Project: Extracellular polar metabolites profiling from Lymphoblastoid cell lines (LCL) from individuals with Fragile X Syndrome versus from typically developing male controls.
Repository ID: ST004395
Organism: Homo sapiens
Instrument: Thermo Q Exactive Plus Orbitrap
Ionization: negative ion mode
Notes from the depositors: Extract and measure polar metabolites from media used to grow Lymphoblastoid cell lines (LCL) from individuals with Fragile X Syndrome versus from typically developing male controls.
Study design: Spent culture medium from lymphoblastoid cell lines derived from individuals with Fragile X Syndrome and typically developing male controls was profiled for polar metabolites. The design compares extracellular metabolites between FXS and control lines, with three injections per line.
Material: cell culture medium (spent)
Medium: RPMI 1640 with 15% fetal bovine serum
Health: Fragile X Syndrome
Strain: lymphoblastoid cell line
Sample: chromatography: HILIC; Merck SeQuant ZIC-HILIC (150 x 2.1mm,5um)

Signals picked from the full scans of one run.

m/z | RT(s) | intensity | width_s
122.035 | 174 | 9.8e5 | 61
188.986 | 174 | 7.2e5 | 10
80.964 | 182 | 5.3e5 | 7
94.979 | 183 | 1.1e6 | 15
92.024 | 183 | 7.3e5 | 7
90.008 | 183 | 6.7e5 | 6
106.040 | 184 | 9.0e6 | 9
178.050 | 189 | 3.5e6 | 28
176.020 | 193 | 6.2e5 | 15
353.049 | 195 | 1.0e7 | 15
109.039 | 195 | 3.0e6 | 67
121.051 | 195 | 1.3e6 | 29
90.008 | 195 | 8.9e5 | 23
121.040 | 196 | 7.8e5 | 20
80.964 | 203 | 5.6e5 | 19
106.040 | 205 | 9.7e6 | 9
94.979 | 206 | 1.1e6 | 19
183.066 | 211 | 7.6e5 | 15
106.040 | 218 | 8.6e6 | 13
80.964 | 222 | 5.4e5 | 9
168.066 | 229 | 1.4e6 | 14
204.066 | 237 | 7.5e5 | 16
106.040 | 240 | 1.1e7 | 13
111.019 | 245 | 1.1e6 | 16
106.040 | 247 | 1.3e7 | 27
131.035 | 247 | 2.0e6 | 32
121.051 | 247 | 1.2e6 | 35
105.045 | 247 | 1.1e6 | 33
90.008 | 247 | 1.0e6 | 56
87.007 | 250 | 5.6e6 | 7
92.024 | 250 | 1.1e6 | 49
82.040 | 250 | 7.2e5 | 46
103.039 | 254 | 5.8e5 | 19
289.102 | 254 | 4.3e5 | 29
178.050 | 256 | 4.4e6 | 19
87.007 | 258 | 9.0e6 | 10
179.053 | 258 | 4.4e5 | 19
109.039 | 261 | 2.5e6 | 12
80.964 | 261 | 5.9e5 | 49
105.045 | 263 | 1.0e6 | 16
